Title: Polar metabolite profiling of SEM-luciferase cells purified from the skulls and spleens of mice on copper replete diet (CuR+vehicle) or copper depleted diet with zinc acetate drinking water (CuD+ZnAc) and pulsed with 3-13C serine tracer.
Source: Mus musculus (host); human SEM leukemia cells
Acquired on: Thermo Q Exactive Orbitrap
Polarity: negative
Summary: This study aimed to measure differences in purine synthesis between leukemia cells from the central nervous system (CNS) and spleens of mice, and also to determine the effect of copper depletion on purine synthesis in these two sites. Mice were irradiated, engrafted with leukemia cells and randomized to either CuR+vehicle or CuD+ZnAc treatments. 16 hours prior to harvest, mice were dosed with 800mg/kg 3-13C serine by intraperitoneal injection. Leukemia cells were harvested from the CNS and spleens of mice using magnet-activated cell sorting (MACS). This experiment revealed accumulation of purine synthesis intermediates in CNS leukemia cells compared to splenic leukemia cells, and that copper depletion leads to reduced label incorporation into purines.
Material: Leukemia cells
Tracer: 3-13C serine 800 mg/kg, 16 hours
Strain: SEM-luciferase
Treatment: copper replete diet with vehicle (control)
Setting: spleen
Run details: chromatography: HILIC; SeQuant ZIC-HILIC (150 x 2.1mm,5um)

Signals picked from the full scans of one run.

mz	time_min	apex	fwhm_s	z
709.118	11.56	1.4e6	10	1
176.927	11.56	1.3e6	9	-
138.971	11.56	9.7e5	12	-
359.991	11.56	3.0e5	13	-
521.061	11.56	2.2e5	15	-
216.910	11.58	4.7e5	22	-
282.954	11.58	3.8e5	12	-
168.964	11.58	3.4e5	12	-
306.999	11.58	3.3e5	14	-
231.015	11.58	3.1e5	13	-
520.918	11.58	2.8e5	15	-
321.002	11.58	2.7e5	16	-
302.967	11.58	2.2e5	10	-
207.031	11.58	2.0e5	5	-
164.072	11.58	1.8e5	15	-
163.062	11.58	1.6e5	9	-
261.074	11.60	1.5e6	14	-
196.924	11.60	8.3e5	10	-
158.926	11.60	5.9e5	13	-
762.101	11.60	4.8e5	14	-
297.884	11.60	4.3e5	22	-
493.948	11.60	3.4e5	15	2
174.938	11.60	2.4e5	12	-
97.960	11.60	2.2e5	10	-
91.040	11.60	2.0e5	25	-
504.947	11.61	2.9e6	16	1
492.934	11.61	2.4e6	15	-
118.942	11.61	1.3e6	18	-
251.962	11.61	1.2e6	15	2
384.000	11.61	7.7e5	14	-
602.913	11.61	7.2e5	16	-
288.988	11.61	6.1e5	27	-
304.983	11.61	5.4e5	12	-
966.936	11.61	5.3e5	10	-
267.439	11.61	3.2e5	10	-
494.929	11.61	2.8e5	13	-
392.905	11.61	2.2e5	12	-
120.743	11.61	1.8e5	7	-
209.057	11.61	1.8e5	8	-
113.000	11.61	1.6e5	18	-
247.058	11.63	1.7e6	13	1
98.956	11.63	1.5e6	15	-
380.545	11.63	1.3e6	13	-
323.030	11.63	1.2e6	17	-
272.993	11.63	8.0e5	12	-
504.931	11.63	7.5e5	13	1
240.978	11.63	6.8e5	13	-
313.983	11.63	4.8e5	10	-
176.917	11.63	3.1e5	6	-
137.036	11.63	2.9e5	34	-
170.995	11.63	2.1e5	14	-
186.005	11.65	1.5e6	17	-
229.047	11.65	7.0e5	15	-
580.931	11.65	6.6e5	10	-
295.886	11.65	5.7e5	24	-
106.993	11.65	2.8e5	23	-
246.043	11.65	1.8e5	8	-
134.916	11.65	1.8e5	8	-
237.125	11.65	1.6e5	10	-
142.015	11.67	7.2e5	15	-
539.985	11.67	6.6e5	12	-
116.983	11.67	5.1e5	65	-
194.937	11.67	2.8e5	9	-
125.025	11.69	4.5e6	13	1
275.019	11.69	1.1e6	16	-
308.979	11.69	1.0e6	23	-
463.006	11.69	5.0e5	14	-
319.990	11.69	3.6e5	13	-
925.991	11.69	2.6e5	12	-
440.087	11.69	2.1e5	8	-
372.985	11.69	2.0e5	14	-
541.087	11.69	1.8e5	10	-
229.012	11.69	1.7e5	12	-
333.048	11.71	3.5e6	29	1
431.016	11.71	4.3e5	14	-
493.936	11.71	4.0e5	10	-
319.032	11.71	2.9e5	9	-
252.961	11.71	1.6e5	13	-
180.522	11.73	4.0e5	10	-
341.074	11.73	2.5e5	8	-
362.052	11.75	1.5e6	13	-
108.004	11.75	1.2e6	22	-
365.038	11.75	1.1e6	14	-
464.001	11.75	4.7e5	13	-
353.006	11.75	4.7e5	12	-
318.048	11.75	3.9e5	17	-
220.506	11.75	3.7e5	10	-
199.171	11.75	3.2e5	21	-
185.987	11.77	3.2e5	12	-
416.029	11.77	3.2e5	13	-
156.013	11.77	1.9e5	9	-
392.038	11.79	7.1e5	30	-
456.995	11.79	4.3e5	9	-
347.027	11.79	3.1e5	9	-
293.998	11.83	7.4e5	20	-
241.013	11.83	5.9e5	13	-
407.029	11.83	5.5e5	13	-
533.061	11.83	5.1e5	14	-
136.990	11.83	2.6e5	8	-
143.035	11.83	2.4e5	10	-
